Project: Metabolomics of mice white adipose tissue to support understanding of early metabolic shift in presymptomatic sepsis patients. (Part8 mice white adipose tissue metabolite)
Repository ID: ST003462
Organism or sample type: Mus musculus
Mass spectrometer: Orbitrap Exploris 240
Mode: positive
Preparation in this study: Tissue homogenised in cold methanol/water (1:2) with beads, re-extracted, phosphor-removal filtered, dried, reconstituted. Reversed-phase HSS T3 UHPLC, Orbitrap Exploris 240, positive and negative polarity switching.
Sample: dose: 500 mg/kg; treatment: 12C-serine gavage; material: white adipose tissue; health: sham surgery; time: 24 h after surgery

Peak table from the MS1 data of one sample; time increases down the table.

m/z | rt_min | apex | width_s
200.128 | 9.00 | 8.2e4 | 10
193.143 | 9.00 | 7.7e4 | 7
134.959 | 9.00 | 7.7e4 | 9
295.226 | 9.00 | 7.2e4 | 5
277.237 | 9.01 | 2.8e5 | 4
654.259 | 9.01 | 1.1e5 | 11
359.243 | 9.02 | 3.2e5 | 4
394.279 | 9.02 | 1.2e5 | 3
195.138 | 9.02 | 1.1e5 | 11
296.258 | 9.02 | 9.5e4 | 3
293.209 | 9.03 | 1.9e5 | 5
253.143 | 9.03 | 1.3e5 | 13
125.096 | 9.03 | 1.1e5 | 16
403.233 | 9.03 | 9.6e4 | 16
711.505 | 9.03 | 7.7e4 | 3
225.185 | 9.04 | 1.1e5 | 20
226.217 | 9.04 | 1.0e5 | 4
600.698 | 9.04 | 9.8e4 | 16
89.071 | 9.04 | 9.6e4 | 11
291.195 | 9.04 | 9.2e4 | 11
158.096 | 9.06 | 1.3e5 | 22
168.919 | 9.06 | 1.3e5 | 24
413.211 | 9.06 | 8.6e4 | 5
503.822 | 9.06 | 8.5e4 | 13
84.044 | 9.06 | 6.7e4 | 4
355.215 | 9.07 | 4.1e5 | 3
163.112 | 9.07 | 1.8e5 | 10
135.080 | 9.07 | 1.7e5 | 5
399.179 | 9.07 | 1.6e5 | 3
368.425 | 9.07 | 1.2e5 | 22
98.096 | 9.07 | 1.1e5 | 12
469.295 | 9.07 | 1.0e5 | 5
364.834 | 9.07 | 9.7e4 | 23
86.060 | 9.07 | 9.1e4 | 21
246.178 | 9.07 | 7.4e4 | 3
406.297 | 9.08 | 3.7e5 | 5
183.174 | 9.08 | 2.4e5 | 5
316.321 | 9.08 | 2.2e5 | 3
399.250 | 9.08 | 2.1e5 | 3
396.240 | 9.08 | 1.7e5 | 5
538.145 | 9.08 | 1.6e5 | 3
299.258 | 9.08 | 1.3e5 | 25
513.322 | 9.08 | 1.1e5 | 17
225.132 | 9.08 | 1.0e5 | 24
148.097 | 9.08 | 7.5e4 | 6
357.244 | 9.09 | 5.7e5 | 5
397.237 | 9.09 | 5.2e5 | 7
375.255 | 9.09 | 4.2e5 | 4
659.482 | 9.09 | 3.6e5 | 8
415.248 | 9.09 | 2.4e5 | 7
131.070 | 9.09 | 2.0e5 | 5
411.253 | 9.09 | 2.0e5 | 4
394.316 | 9.09 | 1.8e5 | 4
410.292 | 9.09 | 1.6e5 | 5
422.348 | 9.09 | 1.3e5 | 4
92.811 | 9.09 | 1.2e5 | 3
165.091 | 9.09 | 1.1e5 | 24
689.492 | 9.09 | 1.1e5 | 9
468.389 | 9.09 | 9.7e4 | 7
139.112 | 9.09 | 9.4e4 | 22
564.359 | 9.09 | 9.2e4 | 5
313.329 | 9.09 | 8.5e4 | 10
156.138 | 9.10 | 1.0e5 | 4
366.865 | 9.10 | 9.3e4 | 22
179.107 | 9.10 | 9.2e4 | 11
115.039 | 9.11 | 1.5e5 | 14
158.154 | 9.11 | 1.2e5 | 24
117.091 | 9.11 | 1.1e5 | 25
297.082 | 9.12 | 3.8e5 | 4
592.129 | 9.12 | 2.3e5 | 3
659.983 | 9.12 | 1.5e5 | 24
299.062 | 9.12 | 1.2e5 | 3
175.090 | 9.12 | 1.1e5 | 26
221.117 | 9.12 | 1.1e5 | 24
345.309 | 9.13 | 2.0e5 | 3
344.303 | 9.13 | 1.4e5 | 3
109.065 | 9.13 | 7.2e4 | 7
437.297 | 9.14 | 1.2e5 | 3
372.893 | 9.14 | 8.5e4 | 5
213.160 | 9.14 | 8.3e4 | 7
535.336 | 9.14 | 7.5e4 | 8
230.183 | 9.14 | 7.1e4 | 5
243.195 | 9.15 | 8.7e4 | 7
135.117 | 9.15 | 7.3e4 | 5
264.253 | 9.17 | 1.3e5 | 5
686.440 | 9.17 | 1.2e5 | 5
99.044 | 9.17 | 9.6e4 | 8
376.298 | 9.17 | 9.2e4 | 6
143.070 | 9.17 | 8.3e4 | 8
87.085 | 9.17 | 7.7e4 | 3
616.463 | 9.18 | 1.1e5 | 6
543.340 | 9.18 | 9.2e4 | 5
661.312 | 9.18 | 7.8e4 | 5
255.158 | 9.18 | 7.4e4 | 5
255.232 | 9.19 | 3.6e5 | 11
467.205 | 9.19 | 3.0e5 | 4
572.437 | 9.19 | 2.0e5 | 5
528.411 | 9.19 | 1.9e5 | 8
445.224 | 9.19 | 1.9e5 | 3
237.221 | 9.19 | 1.5e5 | 11
311.116 | 9.19 | 1.5e5 | 3
463.136 | 9.19 | 1.3e5 | 3
163.075 | 9.19 | 8.6e4 | 5
313.236 | 9.19 | 7.5e4 | 7
72.044 | 9.19 | 7.0e4 | 4
420.319 | 9.19 | 6.5e4 | 4
308.280 | 9.20 | 5.4e5 | 9
427.267 | 9.20 | 4.9e5 | 5
326.378 | 9.20 | 4.0e5 | 4
387.274 | 9.20 | 2.3e5 | 7
341.267 | 9.20 | 2.2e5 | 3
458.181 | 9.20 | 1.8e5 | 3
350.327 | 9.20 | 1.7e5 | 3
195.174 | 9.20 | 1.3e5 | 5
665.461 | 9.20 | 9.7e4 | 9
177.164 | 9.20 | 8.6e4 | 3
512.795 | 9.20 | 7.9e4 | 5
335.279 | 9.21 | 5.1e5 | 8
484.384 | 9.21 | 2.4e5 | 9
746.562 | 9.21 | 2.1e5 | 13
213.185 | 9.21 | 2.0e5 | 5
352.306 | 9.22 | 5.4e5 | 9
440.358 | 9.22 | 2.8e5 | 7
361.327 | 9.22 | 1.1e5 | 8
134.959 | 9.22 | 8.9e4 | 8
113.096 | 9.22 | 7.0e4 | 7
396.332 | 9.23 | 3.7e5 | 9
437.374 | 9.23 | 1.7e5 | 3
295.226 | 9.23 | 1.3e5 | 6
214.216 | 9.24 | 1.9e5 | 3
300.290 | 9.24 | 1.8e5 | 8
185.154 | 9.24 | 9.0e4 | 10
321.149 | 9.25 | 1.4e5 | 3
115.039 | 9.25 | 1.4e5 | 10
165.164 | 9.25 | 1.2e5 | 4
287.149 | 9.25 | 8.8e4 | 16
244.191 | 9.25 | 7.8e4 | 9
579.404 | 9.26 | 6.0e5 | 3
574.449 | 9.26 | 5.0e5 | 3
301.218 | 9.26 | 4.8e5 | 4
109.101 | 9.26 | 4.3e5 | 5
323.200 | 9.26 | 3.9e5 | 4
306.264 | 9.26 | 3.8e5 | 5
415.210 | 9.26 | 3.7e5 | 5
201.185 | 9.26 | 3.2e5 | 4
315.234 | 9.26 | 2.9e5 | 3
372.348 | 9.26 | 2.6e5 | 4
834.451 | 9.26 | 2.4e5 | 4
375.146 | 9.26 | 2.1e5 | 3
337.216 | 9.26 | 1.9e5 | 4
215.201 | 9.26 | 1.9e5 | 3
394.329 | 9.26 | 1.9e5 | 3
317.249 | 9.26 | 1.8e5 | 3
377.254 | 9.26 | 1.6e5 | 4
226.217 | 9.26 | 1.6e5 | 5
85.101 | 9.26 | 1.4e5 | 40
520.333 | 9.26 | 1.0e5 | 18
472.781 | 9.26 | 9.9e4 | 14
144.066 | 9.26 | 9.5e4 | 31
667.981 | 9.26 | 9.3e4 | 8
189.112 | 9.26 | 9.0e4 | 22
151.112 | 9.26 | 8.8e4 | 24
137.096 | 9.26 | 8.6e4 | 21
281.912 | 9.26 | 8.2e4 | 8
95.085 | 9.28 | 4.8e5 | 5
637.468 | 9.28 | 3.7e5 | 11
237.148 | 9.28 | 2.3e5 | 4
332.262 | 9.28 | 2.2e5 | 3
181.086 | 9.28 | 1.8e5 | 3
97.101 | 9.28 | 1.2e5 | 22
443.267 | 9.28 | 1.1e5 | 3
198.185 | 9.28 | 9.5e4 | 33
518.812 | 9.28 | 9.1e4 | 10
310.238 | 9.29 | 5.9e5 | 3
385.292 | 9.29 | 4.9e5 | 4
503.205 | 9.29 | 4.1e5 | 4
394.353 | 9.29 | 1.9e5 | 3
645.465 | 9.29 | 1.6e5 | 13
99.080 | 9.29 | 1.5e5 | 8
513.322 | 9.29 | 8.9e4 | 13
136.990 | 9.29 | 8.6e4 | 12
233.190 | 9.30 | 3.3e5 | 4
257.247 | 9.30 | 1.2e5 | 14
240.096 | 9.30 | 9.1e4 | 22
313.329 | 9.30 | 9.0e4 | 19
252.159 | 9.31 | 8.2e4 | 5
214.216 | 9.33 | 1.4e5 | 5
115.039 | 9.34 | 1.3e5 | 7
183.138 | 9.34 | 7.5e4 | 9
441.298 | 9.34 | 6.6e4 | 6
387.274 | 9.35 | 5.4e5 | 9
429.319 | 9.36 | 5.5e5 | 4
531.257 | 9.36 | 4.4e5 | 4
407.337 | 9.36 | 1.6e5 | 3
438.379 | 9.36 | 9.5e4 | 12
313.310 | 9.36 | 7.3e4 | 4
249.206 | 9.36 | 7.0e4 | 6
446.801 | 9.36 | 6.9e4 | 4
127.112 | 9.36 | 6.8e4 | 7
285.206 | 9.36 | 5.9e4 | 5
623.453 | 9.37 | 1.8e5 | 13
296.899 | 9.37 | 7.4e4 | 4
243.195 | 9.37 | 7.0e4 | 5
355.285 | 9.38 | 2.0e5 | 5
395.276 | 9.38 | 1.4e5 | 5
197.117 | 9.38 | 9.4e4 | 6
253.216 | 9.40 | 1.9e5 | 11
293.209 | 9.40 | 1.1e5 | 6
246.862 | 9.41 | 1.2e5 | 13
491.309 | 9.41 | 9.6e4 | 9
482.405 | 9.41 | 9.0e4 | 15
436.327 | 9.41 | 8.8e4 | 3
235.205 | 9.41 | 8.2e4 | 3
98.079 | 9.41 | 7.5e4 | 4
350.947 | 9.41 | 6.8e4 | 7
397.271 | 9.42 | 4.2e5 | 12
267.268 | 9.42 | 1.6e5 | 21
763.975 | 9.42 | 1.6e5 | 3
150.027 | 9.42 | 9.7e4 | 14
127.075 | 9.42 | 8.4e4 | 5
144.983 | 9.42 | 7.3e4 | 6
601.374 | 9.42 | 6.3e4 | 5
271.190 | 9.43 | 4.2e5 | 4
293.173 | 9.43 | 3.0e5 | 5
288.217 | 9.43 | 2.4e5 | 4
473.345 | 9.43 | 2.1e5 | 3
741.458 | 9.43 | 2.1e5 | 5
413.251 | 9.43 | 1.5e5 | 4
443.241 | 9.43 | 1.2e5 | 7
472.780 | 9.43 | 1.0e5 | 11
291.195 | 9.43 | 8.3e4 | 18
719.445 | 9.44 | 2.7e5 | 9
86.060 | 9.44 | 9.3e4 | 18
188.128 | 9.44 | 8.8e4 | 11
84.044 | 9.44 | 8.1e4 | 11
163.075 | 9.44 | 6.9e4 | 5
697.432 | 9.45 | 4.3e5 | 7
344.226 | 9.45 | 3.3e5 | 9
615.456 | 9.45 | 2.5e5 | 24
393.309 | 9.45 | 1.9e5 | 4
364.227 | 9.45 | 1.8e5 | 6
390.358 | 9.45 | 1.6e5 | 10
225.184 | 9.45 | 1.2e5 | 32
623.955 | 9.45 | 1.1e5 | 10
402.339 | 9.45 | 9.1e4 | 7
517.778 | 9.45 | 8.5e4 | 9
342.309 | 9.46 | 2.3e5 | 10
349.181 | 9.46 | 1.4e5 | 5
481.817 | 9.46 | 1.0e5 | 5
70.065 | 9.46 | 8.6e4 | 9
206.988 | 9.46 | 6.3e4 | 5
326.147 | 9.47 | 8.4e4 | 11
548.452 | 9.47 | 8.0e4 | 4
111.080 | 9.47 | 7.0e4 | 8
214.217 | 9.48 | 1.5e5 | 3
327.078 | 9.48 | 7.7e4 | 11
253.143 | 9.48 | 7.5e4 | 12
323.916 | 9.48 | 7.2e4 | 3
615.957 | 9.49 | 1.9e5 | 13
243.195 | 9.49 | 8.2e4 | 11
601.440 | 9.51 | 1.8e5 | 13
704.515 | 9.51 | 1.4e5 | 3
517.371 | 9.51 | 9.2e4 | 3
136.990 | 9.51 | 9.0e4 | 12
125.096 | 9.51 | 7.3e4 | 14
660.489 | 9.52 | 1.8e5 | 4
397.292 | 9.52 | 1.1e5 | 4
89.085 | 9.52 | 1.0e5 | 34
200.128 | 9.52 | 1.0e5 | 10
409.329 | 9.52 | 9.8e4 | 16
237.185 | 9.52 | 9.6e4 | 26
285.298 | 9.52 | 7.3e4 | 7
239.237 | 9.52 | 7.1e4 | 4
616.462 | 9.53 | 2.8e5 | 4
557.348 | 9.53 | 1.0e5 | 6
272.258 | 9.53 | 8.0e4 | 4
65.264 | 9.53 | 8.0e4 | 3
572.436 | 9.54 | 3.0e5 | 4
244.191 | 9.54 | 1.1e5 | 16
199.133 | 9.54 | 9.3e4 | 5
143.070 | 9.54 | 9.2e4 | 12
467.875 | 9.54 | 8.0e4 | 12
240.096 | 9.54 | 7.9e4 | 5
269.209 | 9.55 | 3.0e5 | 4
264.253 | 9.55 | 2.7e5 | 3
361.222 | 9.55 | 2.3e5 | 4
280.225 | 9.55 | 2.2e5 | 6
434.276 | 9.55 | 1.3e5 | 7
601.941 | 9.55 | 1.2e5 | 11
99.044 | 9.55 | 1.0e5 | 24
441.188 | 9.55 | 9.7e4 | 3
298.310 | 9.55 | 7.7e4 | 9
287.269 | 9.55 | 7.5e4 | 5
246.178 | 9.55 | 6.8e4 | 3
528.411 | 9.56 | 4.0e5 | 4
115.039 | 9.56 | 1.2e5 | 3
195.138 | 9.56 | 1.1e5 | 31
249.206 | 9.56 | 1.0e5 | 5
267.231 | 9.56 | 7.8e4 | 15
185.154 | 9.56 | 6.9e4 | 7
484.384 | 9.57 | 5.0e5 | 3
654.332 | 9.57 | 1.0e5 | 35
137.096 | 9.57 | 7.0e4 | 5
352.306 | 9.58 | 5.7e5 | 4
440.358 | 9.58 | 5.1e5 | 4
408.254 | 9.58 | 1.6e5 | 9
290.926 | 9.58 | 1.1e5 | 7
379.306 | 9.58 | 1.0e5 | 3
441.298 | 9.58 | 8.7e4 | 5
261.242 | 9.58 | 7.9e4 | 9
600.468 | 9.59 | 5.0e5 | 5
936.568 | 9.59 | 4.9e5 | 9
239.200 | 9.59 | 7.9e4 | 11
649.303 | 9.59 | 6.8e4 | 5
468.788 | 9.60 | 1.3e5 | 4
491.309 | 9.60 | 1.2e5 | 11
786.600 | 9.60 | 1.1e5 | 3
579.928 | 9.60 | 1.1e5 | 6
280.263 | 9.60 | 9.9e4 | 6
354.270 | 9.60 | 8.2e4 | 9
724.452 | 9.62 | 4.4e5 | 3
221.117 | 9.62 | 1.1e5 | 6
293.209 | 9.62 | 8.7e4 | 4
84.044 | 9.62 | 7.0e4 | 9
433.274 | 9.63 | 4.1e5 | 9
644.494 | 9.63 | 2.3e5 | 4
320.243 | 9.63 | 1.9e5 | 6
341.172 | 9.63 | 1.8e5 | 4
298.274 | 9.63 | 1.6e5 | 7
277.180 | 9.63 | 8.5e4 | 59
241.216 | 9.64 | 1.9e5 | 7
579.427 | 9.64 | 1.6e5 | 12
446.774 | 9.64 | 1.2e5 | 7
70.065 | 9.64 | 8.6e4 | 97
150.027 | 9.64 | 8.0e4 | 5
507.793 | 9.64 | 7.4e4 | 7
355.285 | 9.65 | 1.3e5 | 3
298.347 | 9.65 | 1.2e5 | 4
688.521 | 9.65 | 9.1e4 | 3
109.065 | 9.65 | 7.0e4 | 5
387.274 | 9.66 | 2.1e5 | 5
452.280 | 9.66 | 1.8e5 | 10
768.478 | 9.66 | 1.8e5 | 3
564.359 | 9.66 | 1.2e5 | 8
103.075 | 9.66 | 8.2e4 | 26
243.195 | 9.66 | 7.5e4 | 6
593.442 | 9.67 | 2.7e5 | 21
139.112 | 9.67 | 1.9e5 | 5
115.039 | 9.67 | 1.6e5 | 7
395.277 | 9.67 | 1.5e5 | 3
366.777 | 9.67 | 1.4e5 | 3
557.348 | 9.67 | 1.1e5 | 35
295.226 | 9.67 | 9.9e4 | 5
240.096 | 9.67 | 9.1e4 | 18
67.054 | 9.67 | 8.3e4 | 7
143.107 | 9.67 | 8.2e4 | 7
481.817 | 9.67 | 7.8e4 | 28
318.264 | 9.68 | 5.0e5 | 7
375.290 | 9.68 | 4.8e5 | 4
397.304 | 9.68 | 3.9e5 | 4
199.133 | 9.68 | 2.1e5 | 5
332.279 | 9.68 | 1.3e5 | 5
541.335 | 9.68 | 1.3e5 | 9
121.101 | 9.68 | 1.3e5 | 26
313.310 | 9.68 | 7.4e4 | 9
153.127 | 9.68 | 7.2e4 | 5
496.306 | 9.69 | 2.5e5 | 10
325.178 | 9.69 | 2.0e5 | 7
227.164 | 9.69 | 1.9e5 | 9
653.406 | 9.69 | 8.3e4 | 9
301.216 | 9.70 | 1.4e5 | 4
420.319 | 9.70 | 1.0e5 | 26
237.221 | 9.70 | 8.6e4 | 10
136.990 | 9.70 | 7.7e4 | 49
441.330 | 9.71 | 1.6e5 | 5
268.227 | 9.72 | 8.1e4 | 5
744.452 | 9.72 | 7.5e4 | 7
521.773 | 9.72 | 7.5e4 | 5
584.358 | 9.74 | 5.5e5 | 10
177.112 | 9.74 | 1.7e5 | 4
557.413 | 9.74 | 1.5e5 | 12
71.049 | 9.74 | 1.2e5 | 3
319.267 | 9.74 | 1.0e5 | 6
119.086 | 9.74 | 9.0e4 | 10
512.795 | 9.74 | 8.6e4 | 27
327.078 | 9.74 | 8.2e4 | 30
125.032 | 9.74 | 7.8e4 | 7
540.332 | 9.75 | 3.6e5 | 10
372.347 | 9.75 | 3.5e5 | 4
394.329 | 9.75 | 2.2e5 | 3
70.073 | 9.75 | 1.1e5 | 4
469.296 | 9.75 | 9.3e4 | 13
177.956 | 9.75 | 7.2e4 | 5
288.290 | 9.75 | 6.8e4 | 3
449.318 | 9.76 | 2.9e5 | 4
391.315 | 9.76 | 1.1e5 | 3
150.027 | 9.76 | 9.4e4 | 59
193.143 | 9.76 | 7.4e4 | 11
331.889 | 9.76 | 7.3e4 | 11
427.378 | 9.77 | 9.1e4 | 8
